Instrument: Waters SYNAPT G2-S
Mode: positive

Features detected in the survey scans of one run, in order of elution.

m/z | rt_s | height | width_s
281.089 | 32 | 9.2e1 | 4
126.019 | 32 | 1.3e2 | 5
157.038 | 33 | 2.3e2 | 1
179.103 | 33 | 1.3e2 | 4
338.958 | 33 | 1.1e2 | 3
122.058 | 33 | 1.1e2 | 3
145.091 | 33 | 9.0e1 | 1
261.117 | 33 | 1.4e2 | 2
110.068 | 33 | 7.7e1 | 3
197.124 | 34 | 2.0e2 | 4
179.061 | 34 | 9.9e1 | 2
183.108 | 34 | 3.3e2 | 2
149.019 | 35 | 3.4e2 | 2
256.959 | 35 | 2.1e2 | 5
429.025 | 35 | 1.7e2 | 3
125.022 | 35 | 1.7e2 | 4
132.099 | 35 | 1.7e2 | 5
161.092 | 36 | 2.2e2 | 2
186.908 | 36 | 6.7e1 | 3
219.050 | 36 | 2.7e2 | 1
170.122 | 36 | 2.2e2 | 2
171.144 | 36 | 3.0e2 | 6
136.927 | 36 | 1.4e2 | 2
158.009 | 36 | 7.1e1 | 2
172.937 | 36 | 5.8e1 | 2
136.072 | 37 | 7.5e1 | 2
768.101 | 37 | 2.1e2 | 6
101.006 | 37 | 2.0e2 | 2
84.993 | 37 | 9.1e1 | 6
138.050 | 37 | 8.3e1 | 4
261.122 | 37 | 7.7e1 | 5
384.553 | 37 | 3.0e2 | 6
428.029 | 38 | 3.7e2 | 3
139.998 | 38 | 2.9e2 | 5
256.957 | 38 | 3.6e2 | 5
128.950 | 40 | 2.4e2 | 5
159.053 | 40 | 7.4e1 | 5
102.965 | 41 | 1.7e2 | 2
170.091 | 42 | 1.7e2 | 6
89.068 | 42 | 7.3e1 | 2
